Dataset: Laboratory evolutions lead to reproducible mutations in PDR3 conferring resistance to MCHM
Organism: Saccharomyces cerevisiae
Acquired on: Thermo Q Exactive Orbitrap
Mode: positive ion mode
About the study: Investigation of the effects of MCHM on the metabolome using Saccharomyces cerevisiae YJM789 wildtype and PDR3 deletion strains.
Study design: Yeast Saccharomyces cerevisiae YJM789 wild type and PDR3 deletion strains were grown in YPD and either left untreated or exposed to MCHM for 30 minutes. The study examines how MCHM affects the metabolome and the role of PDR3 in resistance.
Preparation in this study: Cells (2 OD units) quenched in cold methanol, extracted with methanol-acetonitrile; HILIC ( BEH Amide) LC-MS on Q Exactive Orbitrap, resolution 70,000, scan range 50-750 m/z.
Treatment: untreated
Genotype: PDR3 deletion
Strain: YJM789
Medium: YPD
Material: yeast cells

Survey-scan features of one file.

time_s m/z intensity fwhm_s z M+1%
148 81.069 4.5e5 3 - -
148 123.068 4.4e5 4 - -
148 58.066 4.4e5 5 - -
148 127.123 3.3e5 5 - -
148 618.779 3.1e5 3 - -
148 695.378 3.1e5 4 - -
148 287.172 3.0e5 3 - -
149 147.594 2.1e6 3 - -
149 263.174 1.8e6 4 - -
149 121.603 1.7e6 3 - -
149 82.053 1.7e6 4 - -
149 207.640 1.7e6 7 - -
149 301.669 1.6e6 3 2 33
149 172.121 1.3e6 3 - -
149 146.129 1.1e6 3 - -
149 163.098 9.5e5 2 - -
149 74.024 8.9e5 3 - -
149 60.056 8.8e5 3 - -
149 165.119 8.3e5 3 - -
149 178.059 7.0e5 7 - -
149 186.124 6.9e5 4 - -
149 140.082 6.3e5 2 - -
149 326.182 6.0e5 5 - -
149 131.574 6.0e5 5 - -
149 190.108 5.9e5 5 - -
149 227.655 5.6e5 4 - -
149 357.250 5.0e5 3 - -
149 256.002 4.8e5 4 - -
149 138.582 4.1e5 5 - -
149 227.127 4.0e5 5 - -
149 547.400 3.2e5 53 - -
149 138.066 3.2e5 7 - -
149 290.146 3.0e5 4 - -
150 166.121 1.3e6 6 - -
150 106.087 1.3e6 5 - -
150 109.076 1.1e6 5 - -
150 447.198 9.9e5 5 - -
150 201.639 8.3e5 3 - -
150 87.080 8.2e5 5 - -
150 95.061 7.7e5 5 - -
150 185.608 5.1e5 7 - -
150 229.653 5.1e5 5 - -
150 371.213 3.9e5 3 - -
150 143.118 3.5e5 5 - -
150 85.077 3.3e5 3 - -
150 243.650 2.9e5 6 - -
150 208.635 2.7e5 6 - -
150 271.104 2.7e5 4 - -
151 86.076 2.0e6 5 - -
151 345.225 2.0e6 5 1 21
151 523.343 1.8e6 4 1 21
151 230.621 1.8e6 4 - -
151 197.101 1.7e6 6 - -
151 168.077 1.4e6 10 - -
151 214.051 1.4e6 5 - -
151 59.049 1.4e6 4 - -
151 88.562 1.3e6 5 - -
151 97.069 9.4e5 4 - -
151 157.108 7.8e5 6 - -
151 111.056 5.6e5 22 - -
151 129.592 4.6e5 3 - -
151 697.453 4.2e5 3 - -
151 71.069 4.0e5 6 - -
151 86.073 4.0e5 6 - -
151 136.056 3.8e5 3 - -
151 176.563 3.5e5 6 - -
151 131.129 3.1e5 5 - -
151 222.614 2.3e6 4 - -
151 156.150 2.2e6 4 - -
151 65.560 9.9e5 5 - -
151 427.095 3.8e5 6 - -
151 391.284 3.1e5 82 - -
151 358.185 2.2e5 4 - -
152 257.161 1.7e6 5 1 12
152 205.073 1.4e6 4 - -
152 263.635 7.6e5 4 - -
152 195.129 5.4e5 9 - -
152 158.111 3.2e5 6 - -
152 132.050 2.0e5 6 - -
153 327.190 1.3e6 5 2 33
153 81.521 1.0e6 14 - -
153 209.127 9.6e5 8 - -
153 127.069 8.4e5 4 - -
153 419.192 4.2e5 4 - -
153 138.099 3.9e5 4 - -
153 447.227 3.5e5 6 - -
153 409.139 2.7e5 4 - -
154 56.050 1.7e6 6 - -
154 450.251 1.6e6 5 2 44
154 89.507 1.4e6 33 - -
154 317.219 9.6e5 5 - -
154 408.199 8.9e5 4 2 47
154 51.560 8.8e5 6 - -
154 171.574 8.0e5 4 - -
154 178.600 6.0e5 10 - -
154 192.106 5.6e5 10 - -
154 92.586 5.6e5 5 - -
154 247.038 5.4e5 6 - -
154 236.642 4.5e5 11 - -
154 74.559 4.5e5 5 - -
154 389.239 4.5e5 10 - -
154 131.084 3.8e5 5 - -
154 82.066 3.5e5 4 - -
154 230.630 3.3e5 12 - -
154 112.076 2.8e5 4 - -
154 293.218 2.6e5 3 - -
155 72.073 1.8e6 5 - -
155 181.126 1.5e6 9 2 20
155 101.108 1.4e6 5 - -
155 100.592 1.4e6 4 - -
155 250.153 1.2e6 6 - -
155 223.625 9.9e5 4 - -
155 391.186 9.2e5 3 - -
155 137.091 8.3e5 4 - -
155 222.645 6.7e5 10 - -
155 156.587 6.5e5 5 - -
155 170.093 4.8e5 4 - -
155 258.110 4.3e5 9 - -
155 61.039 3.1e5 11 - -
155 243.145 2.6e5 6 - -
155 402.246 2.1e5 11 - -
155 380.337 2.0e5 10 - -
155 243.102 1.8e5 8 - -
155 61.048 1.6e5 14 - -
155 195.603 1.6e6 4 - -
155 314.675 7.3e5 6 2 44
155 361.183 7.2e5 3 - -
155 134.094 6.5e5 5 - -
155 95.072 6.4e5 5 - -
155 201.627 5.7e5 16 - -
155 275.071 4.6e5 5 - -
155 499.299 4.2e5 6 - -
155 171.113 3.8e5 5 - -
155 214.119 3.4e5 8 - -
155 390.198 3.2e5 3 - -
155 83.050 2.9e5 20 - -
155 237.637 2.7e5 9 - -
155 83.072 2.7e5 14 - -
155 171.077 1.7e5 6 - -
155 104.071 1.3e5 6 - -
156 121.069 1.0e6 8 - -
156 338.183 8.8e5 5 - -
156 169.595 8.1e5 5 - -
156 472.707 5.0e5 5 2 49
156 197.076 4.6e5 4 - -
156 372.206 2.5e5 3 - -
156 189.124 1.9e5 9 - -
157 224.606 2.3e6 4 - -
157 140.011 1.7e6 55 - -
157 331.209 1.3e6 5 - -
157 160.085 1.2e6 7 - -
157 556.321 1.1e6 6 1 31
157 117.139 8.7e5 5 - -
157 83.059 8.2e5 25 - -
157 167.093 6.2e5 5 - -
157 133.061 6.1e5 20 - -
157 241.130 5.0e5 7 - -
157 200.632 4.7e5 7 - -
157 448.204 4.1e5 3 - -
157 260.172 3.9e5 4 - -
157 124.087 3.8e5 4 - -
157 261.037 3.5e5 38 - -
157 724.379 3.2e5 5 2 91
157 383.720 3.0e5 4 - -
157 274.151 2.1e5 5 - -
158 144.108 2.2e6 6 - -
158 202.598 1.5e6 4 - -
158 231.601 1.1e6 6 - -
158 124.096 1.1e6 6 - -
158 528.315 1.1e6 5 1 25
158 143.100 8.6e5 10 - -
158 123.088 6.7e5 5 - -
158 253.117 6.3e5 4 - -
158 209.637 6.2e5 10 - -
158 272.640 5.8e5 4 - -
158 176.105 4.6e5 6 - -
158 361.245 3.8e5 9 - -
158 136.076 3.6e5 9 - -
158 312.167 2.9e5 6 - -
158 459.600 2.9e5 5 - -
158 132.589 2.6e5 3 - -
158 144.609 2.5e5 7 - -
158 182.081 1.9e5 8 - -
158 180.087 1.6e5 6 - -
159 308.687 1.9e6 4 - -
159 264.661 1.7e6 6 2 29
159 411.235 1.3e6 3 2 38
159 249.145 1.2e6 5 2 21
159 310.177 1.1e6 6 - -
159 343.186 8.6e5 3 - -
159 236.648 5.3e5 11 - -
159 416.196 5.2e5 4 - -
159 724.410 4.2e5 4 - -
159 404.189 3.6e5 4 - -
159 178.071 3.5e5 27 - -
159 230.642 3.5e5 9 - -
159 472.288 3.3e5 7 - -
159 335.644 3.1e5 3 - -
159 497.284 2.8e5 4 - -
159 375.236 2.6e5 8 - -
